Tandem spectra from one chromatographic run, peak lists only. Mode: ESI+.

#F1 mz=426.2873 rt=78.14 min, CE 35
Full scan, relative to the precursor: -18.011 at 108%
strong (>30%): 408.1579
medium (5-30%): 319.3820 332.0699 339.3899 352.7402 372.3375 380.0788 384.8141 395.2080 397.9252 403.3499 409.3041
weak (<5%): 152.8382 213.2659 348.1732

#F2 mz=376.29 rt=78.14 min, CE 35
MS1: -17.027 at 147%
strong (>30%): 327.1555 340.8481 359.1342
medium (5-30%): 140.9190 153.1353 185.1458 190.2067 210.9720 241.0181 255.1572 261.0489 309.2286 324.7539 328.9120 344.8465 353.9735
weak (<5%): 238.8227 269.3081 358.1671

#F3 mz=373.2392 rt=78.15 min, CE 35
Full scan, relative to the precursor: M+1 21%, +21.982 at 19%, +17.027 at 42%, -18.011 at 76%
strong (>30%): 355.2910
medium (5-30%): 153.1424 167.1185 179.1281 212.2143 217.1735 223.0888 225.1535 239.0361 243.2281 261.9669 265.0949 273.2570 281.2011 291.1461 326.1865 339.2501 353.3267 364.8726
weak (<5%): 133.0718 331.9865

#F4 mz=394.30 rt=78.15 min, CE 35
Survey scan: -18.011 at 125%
strong (>30%): 255.7803 322.8276 345.2584 377.4024
medium (5-30%): 260.0410 318.0620 336.2607 337.2863 341.3791 352.1387 359.1266

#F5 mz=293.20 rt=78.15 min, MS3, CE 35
strong (>30%): 235.2663 275.2510
medium (5-30%): 111.0066 122.8109 149.0470 164.9610 175.3368 177.2138 178.9637 197.0349 198.9749 207.0372 209.3203 217.0443 218.9588 251.1960 257.3602
weak (<5%): 139.1511 239.2394

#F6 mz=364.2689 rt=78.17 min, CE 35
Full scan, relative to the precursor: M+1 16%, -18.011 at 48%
strong (>30%): 305.0682 346.1368 347.0564
medium (5-30%): 127.0072 131.1558 142.9553 144.1428 148.9017 151.0745 157.1122 189.0830 229.1113 237.0664 265.0607 276.0539 277.0085 293.1421 295.3198 300.8377 310.2168
weak (<5%): 135.1778 223.1290

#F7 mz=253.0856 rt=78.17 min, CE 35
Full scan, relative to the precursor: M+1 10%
strong (>30%): 151.0267 235.1638
medium (5-30%): 128.9619 134.0230 138.9733 144.9707 154.9168 161.1271 189.1428 199.1627 224.9884 226.1737 236.2358 238.2022
weak (<5%): 113.0902 168.9170

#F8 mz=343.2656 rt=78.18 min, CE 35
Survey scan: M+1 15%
strong (>30%): 325.2571

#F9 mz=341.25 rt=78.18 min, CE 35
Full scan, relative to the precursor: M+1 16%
strong (>30%): 323.3599
medium (5-30%): 247.1706

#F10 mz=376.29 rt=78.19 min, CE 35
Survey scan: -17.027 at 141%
strong (>30%): 341.3088 359.1914
medium (5-30%): 237.2652 255.2206 286.0309 291.3387 294.9681 309.3519 335.0070 340.3938 344.4080 345.1293 361.0951
weak (<5%): 289.2664 330.8606

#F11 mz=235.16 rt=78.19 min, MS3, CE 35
strong (>30%): 123.1546 148.7893 175.4559 198.9975 207.0897 215.3664 217.5196
medium (5-30%): 146.8186

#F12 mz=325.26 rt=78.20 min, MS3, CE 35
strong (>30%): 247.2584 307.3108
medium (5-30%): 109.0799 122.9910 151.0716 165.0911 169.1011 171.0512 182.9964 185.0922 197.1403 211.0440 225.0940 228.9893 306.6448
weak (<5%): 118.7604 187.2741 192.9187 219.3058 243.1368

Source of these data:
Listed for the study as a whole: food metagenome, blank sample
Instrument: LTQ-FT (Thermo Fisher Scientific)
Run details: food: Yogurt; organism: food metagenome
Project: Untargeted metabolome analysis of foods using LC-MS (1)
